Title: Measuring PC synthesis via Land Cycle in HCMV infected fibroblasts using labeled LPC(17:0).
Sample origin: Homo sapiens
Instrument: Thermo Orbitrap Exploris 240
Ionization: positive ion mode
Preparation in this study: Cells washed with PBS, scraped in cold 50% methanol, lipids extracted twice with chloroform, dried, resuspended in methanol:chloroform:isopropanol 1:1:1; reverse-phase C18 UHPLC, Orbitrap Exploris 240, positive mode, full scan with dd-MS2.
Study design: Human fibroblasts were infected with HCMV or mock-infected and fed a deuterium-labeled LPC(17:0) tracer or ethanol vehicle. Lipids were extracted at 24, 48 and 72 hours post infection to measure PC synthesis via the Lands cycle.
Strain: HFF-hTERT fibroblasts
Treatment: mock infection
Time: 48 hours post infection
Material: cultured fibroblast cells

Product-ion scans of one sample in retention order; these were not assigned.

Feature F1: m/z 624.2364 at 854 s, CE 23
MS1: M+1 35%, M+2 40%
n|m/z|norm. int.
1|467.528|999
2|295.101|995
3|122.102|893
4|115.401|784
5|79.719|891
6|78.156|816
7|69.835|891

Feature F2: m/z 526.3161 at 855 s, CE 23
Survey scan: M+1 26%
n|m/z|norm. int.
1|441.224|999
2|327.202|790
3|299.350|209
4|177.112|230
5|139.040|262
6|133.086|290
7|109.942|236
8|106.897|235
9|99.907|225
10|78.996|224

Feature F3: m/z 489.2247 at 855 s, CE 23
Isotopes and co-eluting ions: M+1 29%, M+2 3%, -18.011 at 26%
n|m/z|norm. int.
1|489.225|999
2|445.505|8
3|433.250|12
4|425.759|10
5|418.996|12
6|400.982|10
7|377.189|12
8|266.900|8
9|103.930|9

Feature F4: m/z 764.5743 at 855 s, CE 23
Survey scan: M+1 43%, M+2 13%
n|m/z|norm. int.
1|663.453|226
2|607.392|109
3|551.327|49
4|322.661|36
5|316.028|37
6|263.255|39
7|113.998|35
8|110.094|43
9|102.128|999

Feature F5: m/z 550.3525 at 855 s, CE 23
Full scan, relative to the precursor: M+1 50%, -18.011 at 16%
n|m/z|norm. int.
1|514.006|802
2|508.244|999
3|496.386|852
4|387.417|840
5|321.097|804
6|271.794|793
7|210.080|877
8|152.111|886
9|101.074|769

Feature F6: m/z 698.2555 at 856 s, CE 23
n|m/z|norm. int.
1|614.831|136
2|595.786|138
3|537.490|243
4|529.349|128
5|509.457|202
6|495.678|134
7|481.426|240
8|441.278|125
9|397.332|164
10|369.122|247
11|314.767|143
12|295.103|385
13|269.274|126
14|241.202|122
15|239.094|179
16|221.085|233
17|217.120|138
18|102.128|999

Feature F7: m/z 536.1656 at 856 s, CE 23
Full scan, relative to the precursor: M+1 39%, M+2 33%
n|m/z|norm. int.
1|503.108|409
2|460.421|259
3|415.034|385
4|369.838|229
5|299.062|999
6|281.051|607
7|257.070|253
8|71.954|262

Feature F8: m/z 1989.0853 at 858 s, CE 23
n|m/z|norm. int.
1|1573.008|999
2|1023.587|853
3|767.461|880
4|604.255|875
5|594.880|828
6|534.869|968
7|471.148|778
8|379.330|889
9|320.604|780
10|296.475|760
11|293.121|811
12|265.277|842
13|202.066|954

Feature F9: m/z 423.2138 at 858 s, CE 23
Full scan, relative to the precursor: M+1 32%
n|m/z|norm. int.
1|423.214|999
2|393.415|12
3|211.007|12
4|94.077|12
5|89.060|12
6|85.101|12

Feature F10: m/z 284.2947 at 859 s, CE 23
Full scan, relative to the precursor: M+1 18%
n|m/z|norm. int.
1|284.295|999

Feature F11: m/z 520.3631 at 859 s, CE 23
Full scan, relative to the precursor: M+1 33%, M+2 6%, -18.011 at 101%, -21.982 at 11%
n|m/z|norm. int.
1|416.868|919
2|367.445|999
3|284.843|964
4|222.134|912

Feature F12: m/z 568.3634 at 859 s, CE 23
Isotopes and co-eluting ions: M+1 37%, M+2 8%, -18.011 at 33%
n|m/z|norm. int.
1|483.270|999
2|302.711|517
3|173.836|505
4|118.947|505
5|111.940|499
6|85.951|547

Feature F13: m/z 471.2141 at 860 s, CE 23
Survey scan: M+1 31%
n|m/z|norm. int.
1|471.214|999
2|405.320|51
3|372.223|29
4|237.133|50
5|235.801|32
6|126.160|29
7|122.939|35
8|114.958|28
9|114.053|27

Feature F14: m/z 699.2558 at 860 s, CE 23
n|m/z|norm. int.
1|628.219|154
2|601.518|210
3|537.490|244
4|509.456|331
5|481.425|272
6|453.393|139
7|425.362|192
8|345.344|128
9|299.105|165
10|221.084|135
11|187.026|129
12|152.176|121
13|135.913|151
14|108.076|124
15|102.128|999

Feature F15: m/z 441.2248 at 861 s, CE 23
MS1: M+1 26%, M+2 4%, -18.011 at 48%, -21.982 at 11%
n|m/z|norm. int.
1|441.224|999
2|271.878|5

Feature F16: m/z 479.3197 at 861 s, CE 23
n|m/z|norm. int.
1|439.957|999
2|426.840|779
3|266.070|940
4|189.057|964
5|151.154|961
6|116.086|869

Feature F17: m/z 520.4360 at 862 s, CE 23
n|m/z|norm. int.
1|434.802|843
2|370.417|999
3|150.381|812
4|142.699|783
5|140.174|804
6|131.650|861
7|111.500|915
8|108.654|721
9|107.319|773
10|104.589|797
11|90.479|857
12|56.704|810

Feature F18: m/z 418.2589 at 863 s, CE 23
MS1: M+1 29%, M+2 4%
n|m/z|norm. int.
1|418.259|999
2|319.140|375
3|309.293|375
4|113.071|453

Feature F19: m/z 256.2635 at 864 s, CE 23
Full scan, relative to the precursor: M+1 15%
n|m/z|norm. int.
1|256.263|999
2|256.187|7

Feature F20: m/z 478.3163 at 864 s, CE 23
n|m/z|norm. int.
1|465.331|888
2|454.508|810
3|323.135|815
4|239.978|796
5|195.207|748
6|138.025|895
7|100.932|999

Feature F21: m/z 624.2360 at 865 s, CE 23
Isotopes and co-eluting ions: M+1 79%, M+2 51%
n|m/z|norm. int.
1|469.403|795
2|414.772|740
3|369.121|780
4|295.102|999
5|231.778|684
6|221.085|869
7|207.899|702
8|170.965|775
9|107.079|658
10|85.012|854

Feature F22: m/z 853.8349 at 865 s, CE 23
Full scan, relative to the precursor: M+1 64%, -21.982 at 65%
n|m/z|norm. int.
1|853.833|999
2|640.924|18
3|580.534|18
4|373.350|15
5|350.198|14
6|141.977|14
7|123.092|13

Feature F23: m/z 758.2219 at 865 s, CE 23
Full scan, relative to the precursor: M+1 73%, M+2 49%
n|m/z|norm. int.
1|758.218|56
2|503.108|678
3|429.089|734
4|415.036|444
5|359.028|376
6|355.070|492
7|341.018|154
8|299.062|999
9|295.103|80
10|281.051|392
11|239.095|196
12|225.043|105
13|221.084|177
14|184.073|57
15|167.056|81
16|149.045|101
17|132.903|39
18|106.941|40

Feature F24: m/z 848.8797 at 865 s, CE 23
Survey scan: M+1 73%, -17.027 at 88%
n|m/z|norm. int.
1|757.953|176
2|575.503|999
3|551.502|350
4|549.488|538
5|449.837|156
6|413.389|190
7|360.833|151
8|344.805|160
9|123.003|193
10|102.128|198

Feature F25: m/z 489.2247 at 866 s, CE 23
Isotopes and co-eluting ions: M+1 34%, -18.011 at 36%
n|m/z|norm. int.
1|489.225|999
2|441.969|10
3|433.250|20
4|377.188|17
5|308.783|9
6|228.289|8
7|190.814|8
8|171.864|9

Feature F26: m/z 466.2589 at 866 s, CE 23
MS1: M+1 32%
n|m/z|norm. int.
1|381.169|941
2|353.935|587
3|107.967|999
4|95.021|710
5|64.977|610

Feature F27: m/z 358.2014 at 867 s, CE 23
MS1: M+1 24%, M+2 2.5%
n|m/z|norm. int.
1|358.202|999
2|168.200|383

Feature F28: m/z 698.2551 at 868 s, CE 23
n|m/z|norm. int.
1|537.486|370
2|509.455|608
3|462.653|221
4|397.337|227
5|369.122|679
6|295.105|281
7|239.095|340
8|221.084|401
9|111.004|201
10|102.128|999

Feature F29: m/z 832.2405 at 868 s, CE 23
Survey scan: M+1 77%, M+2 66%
n|m/z|norm. int.
1|605.726|75
2|503.109|98
3|490.853|87
4|489.058|99
5|429.090|208
6|415.037|110
7|355.070|999
8|299.062|288
9|281.051|121
10|267.269|193
11|239.238|126
12|239.096|120
13|221.085|182
14|155.138|62
15|112.026|69
16|97.102|85

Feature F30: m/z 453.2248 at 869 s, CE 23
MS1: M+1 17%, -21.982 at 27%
n|m/z|norm. int.
1|453.224|999
2|393.140|44
3|386.764|47
4|282.218|42
5|265.056|47
6|265.039|45
7|210.864|40
8|182.127|38
9|155.143|81
10|127.112|43
11|108.959|39
12|99.080|56
13|89.060|57
14|81.070|66
15|71.085|55
16|58.955|40
17|52.974|36

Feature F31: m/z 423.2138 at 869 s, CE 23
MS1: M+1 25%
n|m/z|norm. int.
1|423.214|999
2|283.176|12
3|282.243|11
4|139.929|12
5|139.082|12
6|133.085|12
7|89.060|29

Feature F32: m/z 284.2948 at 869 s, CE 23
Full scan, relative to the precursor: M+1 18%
n|m/z|norm. int.
1|284.295|999

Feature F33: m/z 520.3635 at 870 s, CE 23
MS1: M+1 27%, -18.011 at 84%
n|m/z|norm. int.
1|335.980|834
2|286.060|908
3|190.889|915
4|157.998|866
5|104.104|999
6|65.885|943

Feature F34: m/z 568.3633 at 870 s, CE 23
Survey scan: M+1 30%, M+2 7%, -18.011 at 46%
n|m/z|norm. int.
1|487.912|483
2|483.272|999
3|466.369|431
4|380.218|462
5|353.978|439
6|353.199|439
7|326.053|416

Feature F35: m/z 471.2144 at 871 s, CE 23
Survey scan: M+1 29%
n|m/z|norm. int.
1|471.214|999
2|405.321|31
3|390.132|28
4|297.849|31
5|143.041|27
6|133.086|28
7|97.973|26
8|82.930|26

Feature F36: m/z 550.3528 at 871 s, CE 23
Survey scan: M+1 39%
n|m/z|norm. int.
1|479.109|999
2|353.017|813
3|254.285|860
4|113.086|859
5|111.871|891
6|90.063|844

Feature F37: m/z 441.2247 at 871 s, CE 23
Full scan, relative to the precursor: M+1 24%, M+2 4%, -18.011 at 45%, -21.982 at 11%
n|m/z|norm. int.
1|441.224|999
2|200.068|6

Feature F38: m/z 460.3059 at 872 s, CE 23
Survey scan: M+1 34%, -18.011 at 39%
n|m/z|norm. int.
1|300.181|954
2|243.127|878
3|78.057|791
4|72.093|999
5|72.090|979

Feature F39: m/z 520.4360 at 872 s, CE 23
n|m/z|norm. int.
1|500.771|911
2|291.291|999
3|277.994|887
4|201.041|899
5|171.809|936
6|128.052|878
7|118.876|892
8|91.011|963
9|57.081|897

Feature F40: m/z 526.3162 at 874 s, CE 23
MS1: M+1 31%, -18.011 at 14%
n|m/z|norm. int.
1|441.225|999
2|386.289|188
3|327.201|386
4|320.918|195

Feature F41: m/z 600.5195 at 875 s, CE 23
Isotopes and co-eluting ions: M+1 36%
n|m/z|norm. int.
1|471.221|999
2|160.759|791
3|111.168|800
4|109.592|830
5|95.201|876
6|76.538|948
7|68.201|797
8|64.953|929

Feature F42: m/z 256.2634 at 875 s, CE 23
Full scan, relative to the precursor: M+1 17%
n|m/z|norm. int.
1|256.263|999
2|256.186|8

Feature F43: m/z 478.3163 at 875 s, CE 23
n|m/z|norm. int.
1|385.372|931
2|198.233|939
3|157.840|841
4|133.003|866
5|83.934|999
6|61.091|884

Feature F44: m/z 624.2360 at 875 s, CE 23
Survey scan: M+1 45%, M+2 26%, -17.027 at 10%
n|m/z|norm. int.
1|465.749|788
2|414.106|999
3|410.075|737
4|344.348|692
5|322.681|802
6|304.837|720
7|304.801|779
8|295.104|830
9|239.094|859
10|164.818|800
11|147.889|808
12|143.857|738
13|114.075|708

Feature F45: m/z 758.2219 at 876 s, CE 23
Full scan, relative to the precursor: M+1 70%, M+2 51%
n|m/z|norm. int.
1|758.222|46
2|503.106|545
3|449.450|39
4|429.088|493
5|415.036|421
6|359.028|374
7|355.070|389
8|341.018|126
9|299.062|999
10|295.103|98
11|281.051|362
12|239.094|91
13|225.043|85
14|221.085|164
15|167.055|57
16|149.045|105
17|126.043|40
18|104.872|39

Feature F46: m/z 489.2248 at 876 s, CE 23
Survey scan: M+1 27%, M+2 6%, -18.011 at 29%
n|m/z|norm. int.
1|489.225|999
2|433.250|18
3|377.188|26
4|370.741|9
5|362.075|8
6|260.775|9
7|256.742|11
8|147.154|9
9|88.017|8

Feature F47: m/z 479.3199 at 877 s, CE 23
n|m/z|norm. int.
1|190.217|924
2|189.246|776
3|166.407|846
4|141.503|761
5|124.820|805
6|123.728|732
7|101.520|827
8|87.346|999
9|82.697|804
10|79.291|749
11|78.178|781
12|58.390|798
13|56.302|725

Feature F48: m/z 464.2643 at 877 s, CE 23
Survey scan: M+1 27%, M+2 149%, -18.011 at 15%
n|m/z|norm. int.
1|269.208|844
2|166.804|999
3|128.133|884
4|110.048|881
5|92.056|909

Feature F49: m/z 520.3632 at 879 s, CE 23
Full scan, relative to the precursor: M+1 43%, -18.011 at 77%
n|m/z|norm. int.
1|488.861|999
2|453.223|872
3|366.449|835
4|290.919|923
5|134.045|892
6|90.044|944

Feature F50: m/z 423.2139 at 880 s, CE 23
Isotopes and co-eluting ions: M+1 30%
n|m/z|norm. int.
1|423.214|999
2|337.674|11
3|273.212|10
4|257.214|9
5|170.067|11
6|133.086|14
7|89.060|16

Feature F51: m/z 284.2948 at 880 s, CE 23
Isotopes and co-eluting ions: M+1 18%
n|m/z|norm. int.
1|284.295|999

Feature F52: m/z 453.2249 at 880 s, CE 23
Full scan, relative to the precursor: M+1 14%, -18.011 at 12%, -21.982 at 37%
n|m/z|norm. int.
1|453.224|999
2|338.297|35
3|306.785|34
4|253.217|36
5|183.174|64
6|155.143|62
7|105.952|36
8|99.080|32
9|81.070|50
10|71.085|55
11|71.037|31
12|62.985|31
13|62.897|32

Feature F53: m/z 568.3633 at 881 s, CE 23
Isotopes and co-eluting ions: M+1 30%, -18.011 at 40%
n|m/z|norm. int.
1|530.058|330
2|496.128|363
3|483.272|999
4|469.737|332
5|376.353|304
6|373.701|338
7|260.300|302
8|159.158|296
9|64.977|318

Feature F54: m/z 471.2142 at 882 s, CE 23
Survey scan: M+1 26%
n|m/z|norm. int.
1|471.214|999
2|446.653|25
3|406.268|30
4|405.318|28
5|388.219|26
6|317.346|27
7|298.675|25
8|282.970|29
9|274.140|33
10|237.134|59
11|217.855|29
12|137.929|25

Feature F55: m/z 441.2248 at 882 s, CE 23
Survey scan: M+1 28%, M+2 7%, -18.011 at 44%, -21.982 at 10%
n|m/z|norm. int.
1|441.225|999
2|72.013|5

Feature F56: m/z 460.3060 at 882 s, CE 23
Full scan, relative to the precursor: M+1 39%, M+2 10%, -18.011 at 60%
n|m/z|norm. int.
1|365.060|991
2|279.076|955
3|264.041|888
4|245.867|882
5|149.914|888
6|137.097|999
7|133.041|837
8|99.911|840
9|53.014|865

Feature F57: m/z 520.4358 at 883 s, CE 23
n|m/z|norm. int.
1|418.897|910
2|261.146|999
3|224.060|822
4|198.812|951
5|190.100|824
6|101.903|900

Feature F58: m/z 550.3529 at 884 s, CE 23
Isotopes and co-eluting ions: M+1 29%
n|m/z|norm. int.
1|431.386|856
2|366.893|813
3|225.163|923
4|107.124|782
5|75.993|999
6|73.024|761
7|61.063|976

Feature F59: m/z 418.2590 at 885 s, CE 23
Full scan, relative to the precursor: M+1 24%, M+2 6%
n|m/z|norm. int.
1|406.123|841
2|378.120|868
3|249.253|723
4|185.219|999
5|117.970|758
6|77.984|743

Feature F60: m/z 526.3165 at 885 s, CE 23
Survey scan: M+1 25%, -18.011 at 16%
n|m/z|norm. int.
1|498.492|310
2|441.224|999
3|372.124|290
4|327.202|534
5|319.951|291
6|248.111|364
7|133.086|386
8|107.967|322
9|89.060|328
10|56.954|308
